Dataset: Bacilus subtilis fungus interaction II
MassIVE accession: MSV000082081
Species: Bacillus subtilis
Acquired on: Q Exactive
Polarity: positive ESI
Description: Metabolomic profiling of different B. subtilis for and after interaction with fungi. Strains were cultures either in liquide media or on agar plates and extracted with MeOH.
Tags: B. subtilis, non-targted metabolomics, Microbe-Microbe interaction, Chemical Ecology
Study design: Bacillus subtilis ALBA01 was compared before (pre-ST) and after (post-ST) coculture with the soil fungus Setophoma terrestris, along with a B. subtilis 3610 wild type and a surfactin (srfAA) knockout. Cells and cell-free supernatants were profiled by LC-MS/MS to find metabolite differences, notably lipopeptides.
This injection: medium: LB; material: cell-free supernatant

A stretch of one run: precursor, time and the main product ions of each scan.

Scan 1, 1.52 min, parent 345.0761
84.960 ... 3
299.070 ... 4
317.081 ... 100
335.091 ... 65
345.077 ... 17

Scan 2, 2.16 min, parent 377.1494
84.960 ... 30
102.970 ... 5
285.112 ... 18
295.096 ... 8
303.122 ... 12
313.107 ... 100
331.118 ... 35
336.123 ... 4

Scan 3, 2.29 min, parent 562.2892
104.053 ... 24
130.086 ... 4
141.067 ... 3
175.107 ... 5
185.092 ... 16
203.103 ... 5
229.155 ... 100
316.133 ... 4
360.198 ... 10

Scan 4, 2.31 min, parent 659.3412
217.134 ... 25
245.113 ... 100
268.166 ... 5
489.236 ... 14

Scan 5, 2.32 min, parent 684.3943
86.097 ... 41
133.061 ... 8
185.165 ... 6
213.087 ... 15
215.140 ... 26
230.114 ... 100
243.134 ... 73
356.218 ... 30
427.291 ... 3
455.285 ... 5

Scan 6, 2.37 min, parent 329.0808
84.961 ... 3
283.075 ... 6
301.086 ... 100
319.097 ... 44
324.102 ... 4
329.081 ... 13

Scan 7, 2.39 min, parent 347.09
283.074 ... 9
301.086 ... 100
319.096 ... 41
324.124 ... 10
329.081 ... 33
347.092 ... 8

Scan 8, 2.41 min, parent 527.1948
212.103 ... 4
283.076 ... 5
301.086 ... 100
319.096 ... 45
324.102 ... 4
527.198 ... 20

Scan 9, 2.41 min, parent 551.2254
91.925 ... 2
193.991 ... 3
307.102 ... 12
325.115 ... 27
386.145 ... 3
520.942 ... 3
533.219 ... 5
551.225 ... 100

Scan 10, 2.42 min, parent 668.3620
167.082 ... 12
184.108 ... 10
195.077 ... 9
201.123 ... 7
212.103 ... 56
229.155 ... 100
264.134 ... 4
309.147 ... 4
326.171 ... 3
440.251 ... 38

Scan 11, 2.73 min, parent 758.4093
120.081 ... 8
183.114 ... 4
199.108 ... 33
217.134 ... 38
227.103 ... 55
229.118 ... 19
245.129 ... 16
247.130 ... 9
268.166 ... 9
326.169 ... 3
344.182 ... 100
471.225 ... 3
588.302 ... 26

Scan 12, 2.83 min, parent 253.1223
175.064 ... 4
189.080 ... 17
207.091 ... 5
212.096 ... 22
230.107 ... 100
248.117 ... 16
253.122 ... 6

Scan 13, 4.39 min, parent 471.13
84.911 ... 6
98.975 ... 53
116.986 ... 37
124.983 ... 4
124.991 ... 26
128.987 ... 3
134.997 ... 17
143.002 ... 100
145.018 ... 3
161.012 ... 79
166.018 ... 6
173.013 ... 5
185.012 ... 66
195.032 ... 4
203.023 ... 20
219.034 ... 4
221.050 ... 3
237.044 ... 27
245.048 ... 12
251.059 ... 5
255.055 ... 3
263.059 ... 23
281.068 ... 20
351.074 ... 23
355.421 ... 3
425.128 ... 29
443.138 ... 57
461.146 ... 11
471.132 ... 79

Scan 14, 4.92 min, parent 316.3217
85.102 ... 3
88.076 ... 11
106.086 ... 24
316.321 ... 100

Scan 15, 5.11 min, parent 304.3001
91.054 ... 41
212.238 ... 24
304.300 ... 100

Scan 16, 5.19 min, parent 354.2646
109.101 ... 11
119.086 ... 6
121.101 ... 4
136.112 ... 15
137.096 ... 11
147.081 ... 5
154.123 ... 8
164.107 ... 10
165.091 ... 20
178.123 ... 8
182.118 ... 100
183.102 ... 20
196.134 ... 8
200.128 ... 97
206.118 ... 9
224.129 ... 35
242.139 ... 38
294.242 ... 19
312.253 ... 72
354.265 ... 39

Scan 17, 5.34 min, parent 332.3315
91.054 ... 40
240.269 ... 26
332.331 ... 100

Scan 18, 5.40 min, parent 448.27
83.942 ... 3
95.965 ... 4
194.117 ... 21
236.128 ... 5
293.173 ... 17
332.184 ... 8
388.247 ... 6
448.267 ... 100

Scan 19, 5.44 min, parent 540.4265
81.070 ... 11
84.081 ... 5
102.092 ... 23
123.117 ... 30
283.263 ... 48
340.322 ... 100
366.337 ... 4
540.427 ... 54

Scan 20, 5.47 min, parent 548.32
131.070 ... 5
219.175 ... 22
234.150 ... 10
252.158 ... 7
270.279 ... 11
275.282 ... 5
428.275 ... 5
466.334 ... 8
488.310 ... 42
548.321 ... 100

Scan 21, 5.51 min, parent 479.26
148.860 ... 2
149.060 ... 3
168.928 ... 2
193.049 ... 4
211.062 ... 4
223.146 ... 4
241.155 ... 5
283.165 ... 9
307.201 ... 6
325.212 ... 4
343.223 ... 23
367.224 ... 28
381.334 ... 2
419.237 ... 4
479.262 ... 100

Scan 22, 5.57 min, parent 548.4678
87.044 ... 4
88.076 ... 6
102.092 ... 6
219.175 ... 54
270.279 ... 100
288.290 ... 4
548.468 ... 100

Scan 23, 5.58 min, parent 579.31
163.076 ... 2
181.086 ... 4
187.075 ... 2
191.071 ... 8
205.087 ... 8
209.081 ... 49
233.082 ... 8
237.110 ... 3
251.092 ... 13
325.160 ... 2
352.172 ... 2
515.542 ... 2
519.295 ... 11
534.034 ... 2
579.315 ... 100

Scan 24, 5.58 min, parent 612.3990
179.036 ... 1
179.119 ... 1
288.208 ... 6
316.204 ... 2
334.213 ... 17
356.194 ... 7
357.177 ... 3
440.253 ... 10
468.323 ... 2
492.084 ... 1
518.618 ... 1
552.377 ... 26
612.400 ... 100

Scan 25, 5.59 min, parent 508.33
128.071 ... 4
156.065 ... 5
180.075 ... 3
207.122 ... 3
240.125 ... 6
258.133 ... 7
314.195 ... 22
336.179 ... 11
426.323 ... 34
448.306 ... 51
508.327 ... 100

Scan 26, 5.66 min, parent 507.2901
105.070 ... 2
133.064 ... 6
135.080 ... 6
136.959 ... 1
151.075 ... 9
161.059 ... 6
179.070 ... 25
197.081 ... 38
223.144 ... 2
239.092 ... 11
275.125 ... 2
335.145 ... 3
395.165 ... 3
447.218 ... 2
447.272 ... 29
507.288 ... 100

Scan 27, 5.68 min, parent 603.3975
201.128 ... 3
223.145 ... 8
228.139 ... 3
229.142 ... 3
246.149 ... 5
247.154 ... 4
250.142 ... 2
252.123 ... 1
257.136 ... 2
269.149 ... 7
274.145 ... 2
275.146 ... 4
279.207 ... 1
292.154 ... 7
293.157 ... 7
325.213 ... 11
333.143 ... 2
335.271 ... 2
353.207 ... 3
361.212 ... 1
389.206 ... 1
409.271 ... 5
437.340 ... 3
483.328 ... 2
491.273 ... 3
521.395 ... 12
543.378 ... 35
603.390 ... 100

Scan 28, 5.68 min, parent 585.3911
89.060 ... 5
153.055 ... 4
171.065 ... 17
205.171 ... 11
271.182 ... 5
289.190 ... 6
309.130 ... 3
317.186 ... 12
335.196 ... 21
361.236 ... 7
421.257 ... 100
585.389 ... 59

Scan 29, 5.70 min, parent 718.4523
84.865 ... 2
135.942 ... 3
325.906 ... 3
332.808 ... 3
342.217 ... 4
374.157 ... 5
388.222 ... 10
418.424 ... 3
434.180 ... 3
462.298 ... 4
486.282 ... 13
546.302 ... 13
598.413 ... 4
658.434 ... 27
718.451 ... 100

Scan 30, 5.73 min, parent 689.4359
105.052 ... 4
126.904 ... 4
171.790 ... 4
249.160 ... 8
272.820 ... 4
277.155 ... 11
351.232 ... 5
435.284 ... 10
607.423 ... 13
629.411 ... 43
681.791 ... 5
689.435 ... 100

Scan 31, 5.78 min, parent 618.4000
110.134 ... 5
171.067 ... 6
208.134 ... 9
237.110 ... 13
294.133 ... 28
312.146 ... 6
421.258 ... 10
618.401 ... 100

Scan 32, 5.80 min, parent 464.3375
121.101 ... 3
149.096 ... 30
163.112 ... 10
173.096 ... 5
190.123 ... 29
191.107 ... 55
208.134 ... 6
209.118 ... 7
232.134 ... 41
250.118 ... 4
250.144 ... 96
260.128 ... 4
265.181 ... 5
278.138 ... 26
306.206 ... 18
352.215 ... 11
464.338 ... 100

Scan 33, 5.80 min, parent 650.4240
137.060 ... 3
154.086 ... 3
183.066 ... 6
284.150 ... 31
396.275 ... 21
418.256 ... 3
434.287 ... 3
456.297 ... 6
478.280 ... 6
530.384 ... 3
568.418 ... 13
590.404 ... 75
650.424 ... 100

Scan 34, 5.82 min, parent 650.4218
228.088 ... 4
232.030 ... 4
266.138 ... 5
284.150 ... 14
396.276 ... 5
462.356 ... 4
463.829 ... 5
478.277 ... 5
496.574 ... 4
590.406 ... 42
598.457 ... 4
650.419 ... 100

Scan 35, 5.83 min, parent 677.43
84.075 ... 2
181.950 ... 3
209.996 ... 3
228.747 ... 3
239.079 ... 3
261.077 ... 4
279.087 ... 11
284.715 ... 3
286.846 ... 3
319.141 ... 3
382.421 ... 3
393.152 ... 11
405.220 ... 3
505.278 ... 36
550.854 ... 3
565.300 ... 3
617.406 ... 25
620.402 ... 3
677.424 ... 100

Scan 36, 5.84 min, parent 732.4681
87.907 ... 1
108.085 ... 2
150.998 ... 2
186.053 ... 2
214.161 ... 3
242.154 ... 4
260.165 ... 9
261.147 ... 2
270.147 ... 3
306.170 ... 12
324.180 ... 6
427.703 ... 2
500.299 ... 6
612.422 ... 2
672.445 ... 17
732.467 ... 100

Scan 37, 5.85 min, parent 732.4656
118.856 ... 3
214.160 ... 4
242.154 ... 5
260.164 ... 10
261.150 ... 3
270.149 ... 4
288.160 ... 6
306.169 ... 11
324.179 ... 4
481.880 ... 3
525.898 ... 3
555.520 ... 3
672.447 ... 12
732.469 ... 100

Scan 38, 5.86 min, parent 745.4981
240.004 ... 5
249.161 ... 10
277.155 ... 31
281.106 ... 7
295.165 ... 24
326.912 ... 6
379.225 ... 21
392.174 ... 5
491.348 ... 11
573.353 ... 6
663.493 ... 20
685.479 ... 88
745.498 ... 100

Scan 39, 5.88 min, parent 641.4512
153.055 ... 4
171.065 ... 8
293.173 ... 8
317.186 ... 5
335.197 ... 9
357.177 ... 3
365.194 ... 13
417.204 ... 3
477.319 ... 100
529.323 ... 3
641.450 ... 86

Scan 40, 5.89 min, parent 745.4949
86.016 ... 3
124.033 ... 3
160.134 ... 3
249.161 ... 5
254.153 ... 4
277.155 ... 21
295.166 ... 6
305.148 ... 4
379.224 ... 8
663.497 ... 6
685.474 ... 40
745.486 ... 100
